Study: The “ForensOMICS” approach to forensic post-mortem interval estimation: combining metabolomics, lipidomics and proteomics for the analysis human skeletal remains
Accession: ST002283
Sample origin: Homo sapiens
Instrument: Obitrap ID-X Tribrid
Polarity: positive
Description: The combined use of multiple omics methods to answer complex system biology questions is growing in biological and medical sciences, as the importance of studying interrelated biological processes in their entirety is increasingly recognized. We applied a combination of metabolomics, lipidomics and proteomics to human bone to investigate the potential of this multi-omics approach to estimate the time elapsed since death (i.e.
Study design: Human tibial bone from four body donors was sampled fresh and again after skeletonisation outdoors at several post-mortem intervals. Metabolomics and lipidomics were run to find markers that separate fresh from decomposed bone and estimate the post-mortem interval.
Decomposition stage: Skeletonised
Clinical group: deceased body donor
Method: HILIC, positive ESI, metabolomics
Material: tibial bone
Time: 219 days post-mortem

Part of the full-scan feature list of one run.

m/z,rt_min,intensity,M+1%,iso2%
470.796,9.60,3.2e4,-,-
323.892,9.60,3.2e4,-,-
255.904,9.60,2.8e4,-,-
265.126,9.61,4.2e4,-,-
288.921,9.62,1.7e5,-,-
491.874,9.62,3.2e4,-,-
173.092,9.63,1.3e5,-,-
295.128,9.64,1.4e5,20,-
162.112,9.65,4.1e4,-,-
624.454,9.65,3.2e4,-,-
117.138,9.67,9.7e4,-,-
164.920,9.67,4.4e4,-,-
252.876,9.67,3.5e4,-,-
333.299,9.67,2.8e4,-,-
186.105,9.70,5.8e4,-,-
274.059,9.70,4.6e4,-,-
259.151,9.70,3.1e4,-,-
342.046,9.70,3.1e4,-,-
252.077,9.71,9.9e4,14,-
753.469,9.73,3.7e4,-,-
274.085,9.73,3.2e4,-,-
125.986,9.76,1.4e5,-,-
533.717,9.76,4.4e4,-,-
198.123,9.76,4.2e4,-,-
460.311,9.76,4.0e4,-,-
523.000,9.76,3.7e4,-,-
611.052,9.76,2.8e4,-,-
184.888,9.77,3.2e4,-,-
315.165,9.77,3.0e4,-,-
307.137,9.81,6.4e4,-,-
288.092,9.81,2.8e4,-,-
341.181,9.82,9.4e4,-,-
266.110,9.82,5.7e4,-,-
548.392,9.82,4.9e4,-,-
581.700,9.82,4.5e4,-,-
775.984,9.82,3.8e4,-,-
174.793,9.82,3.8e4,-,-
423.275,9.82,3.6e4,-,-
880.111,9.82,3.5e4,-,-
592.752,9.82,3.5e4,-,-
269.210,9.82,3.2e4,-,-
198.088,9.84,6.3e4,-,-
552.685,9.84,2.9e4,-,-
269.110,9.92,7.4e4,-,-
313.074,9.92,4.7e4,-,-
548.392,9.92,4.2e4,-,-
125.986,9.93,1.4e5,-,-
174.793,9.93,6.3e4,-,-
291.092,9.93,6.2e4,-,-
398.203,9.93,5.5e4,-,-
687.430,9.93,4.9e4,-,-
168.074,9.93,4.7e4,-,-
256.151,9.93,2.8e4,51,-
651.119,9.93,2.8e4,-,-
174.459,9.95,8.3e4,-,-
206.113,9.95,6.7e4,-,-
228.095,9.95,3.3e4,-,-
211.105,9.96,9.1e4,-,-
233.087,9.96,6.6e4,-,-
359.192,9.96,3.7e4,-,-
190.794,9.96,2.9e4,-,-
126.091,9.97,5.0e4,-,-
378.174,9.98,4.9e4,-,-
372.187,9.98,4.6e4,-,-
220.934,9.99,7.8e4,-,-
357.176,10.00,4.6e4,-,-
684.836,10.00,3.6e4,87,-
301.082,10.02,4.5e4,-,-
454.229,10.02,3.1e4,-,-
301.150,10.03,1.1e5,-,-
784.488,10.03,3.3e4,-,-
435.195,10.03,2.8e4,-,-
132.065,10.06,1.0e5,-,-
281.121,10.09,1.2e5,16,-
173.462,10.09,5.8e4,-,-
259.139,10.09,3.0e4,-,-
339.014,10.10,9.7e4,-,-
332.997,10.10,4.7e4,-,-
277.138,10.10,3.6e4,-,-
400.985,10.10,3.6e4,-,-
285.155,10.11,3.5e4,-,-
159.070,10.12,1.9e5,-,-
173.460,10.12,7.4e4,-,-
161.091,10.12,7.3e4,-,-
159.646,10.12,3.7e4,-,-
158.509,10.12,3.6e4,-,-
519.064,10.12,2.8e4,-,-
307.137,10.13,9.0e4,-,-
160.083,10.13,5.9e4,-,-
159.642,10.13,5.1e4,-,-
158.512,10.13,5.0e4,-,-
182.055,10.13,3.0e4,-,-
361.109,10.14,1.5e5,16,-
414.198,10.14,6.6e4,-,-
451.078,10.14,4.2e4,-,-
415.950,10.14,3.3e4,-,-
184.122,10.14,2.9e4,-,-
383.091,10.14,2.9e4,-,-
197.032,10.15,1.5e5,-,-
347.962,10.15,1.1e5,-,-
244.128,10.15,4.1e4,-,-
143.958,10.15,3.3e4,-,-
277.127,10.15,3.3e4,-,-
311.015,10.15,3.0e4,-,-
257.992,10.16,2.1e5,-,-
325.980,10.16,2.1e5,-,-
160.073,10.16,1.9e5,12,-
113.070,10.16,1.8e5,-,-
370.056,10.16,1.0e5,-,-
438.043,10.16,1.0e5,-,-
243.028,10.16,8.8e4,-,-
217.129,10.16,4.5e4,-,-
401.098,10.16,3.6e4,-,-
596.376,10.16,3.6e4,-,-
261.001,10.16,3.4e4,-,-
460.026,10.16,3.2e4,-,-
442.907,10.16,2.9e4,-,-
483.937,10.16,2.8e4,-,-
339.127,10.17,1.6e5,-,-
271.027,10.17,7.4e4,-,-
528.012,10.17,4.6e4,-,-
528.124,10.17,3.1e4,-,-
125.986,10.17,1.5e5,-,-
660.483,10.17,6.5e4,-,-
592.752,10.17,4.9e4,-,-
265.010,10.17,4.6e4,-,-
653.412,10.17,4.0e4,-,-
482.404,10.17,3.6e4,-,-
189.134,10.17,3.2e4,-,-
116.070,10.18,5.6e4,-,-
176.110,10.18,4.2e4,-,-
323.132,10.18,3.7e4,-,-
110.060,10.18,2.9e4,-,-
577.365,10.18,2.8e4,-,-
315.951,10.18,2.8e4,-,-
461.211,10.20,4.7e4,-,-
621.768,10.20,3.1e4,-,-
217.055,10.20,3.0e4,-,-
539.383,10.20,2.8e4,-,-
915.461,10.22,3.7e4,28,-
229.118,10.23,2.0e5,12,-
197.089,10.23,9.5e4,-,-
219.071,10.23,7.4e4,-,-
756.030,10.23,6.8e4,-,-
284.206,10.23,6.4e4,-,-
477.309,10.23,5.4e4,-,-
563.067,10.23,4.9e4,-,-
572.431,10.23,4.9e4,-,-
508.324,10.23,4.8e4,-,-
594.443,10.23,4.6e4,-,-
112.075,10.23,4.0e4,-,-
682.997,10.23,3.6e4,-,-
567.025,10.23,3.5e4,-,-
504.337,10.23,3.5e4,-,-
341.125,10.23,3.4e4,-,-
592.418,10.23,3.3e4,-,-
293.121,10.24,7.6e4,-,-
315.103,10.24,3.2e4,-,-
260.123,10.27,4.3e4,-,-
286.139,10.29,1.9e5,-,-
233.113,10.29,4.2e4,-,-
308.121,10.29,4.0e4,-,-
356.909,10.29,3.9e4,-,-
357.176,10.29,3.8e4,-,-
303.883,10.29,3.5e4,-,-
383.192,10.30,1.1e5,-,-
164.029,10.30,6.1e4,-,-
322.148,10.30,5.6e4,-,-
190.118,10.30,5.2e4,-,-
226.951,10.32,1.3e5,-,-
173.460,10.32,7.0e4,-,-
599.379,10.32,4.5e4,-,-
534.051,10.32,4.4e4,-,-
197.100,10.32,2.7e4,-,-
125.986,10.33,2.0e5,-,-
288.921,10.33,1.4e5,-,-
158.964,10.36,6.4e4,-,-
164.920,10.36,4.4e4,-,-
252.143,10.36,3.2e4,-,-
364.158,10.36,7.7e4,-,-
191.466,10.37,3.0e4,-,-
294.938,10.39,2.8e4,-,-
220.934,10.40,8.5e4,-,-
125.986,10.41,1.8e5,-,-
424.896,10.41,2.8e4,-,-
212.139,10.42,1.3e5,16,-
168.149,10.42,4.9e4,-,-
511.250,10.42,4.5e4,20,-
189.086,10.46,1.3e5,6,-
214.118,10.48,3.0e4,-,-
343.161,10.49,3.4e4,-,-
130.049,10.51,1.2e5,-,-
365.105,10.52,7.6e4,-,-
253.994,10.52,4.3e4,-,-
246.977,10.52,3.4e4,-,-
275.976,10.52,3.4e4,-,-
301.150,10.52,3.1e4,-,-
268.958,10.52,2.9e4,-,-
227.033,10.52,2.7e4,-,-
125.986,10.53,1.8e5,-,-
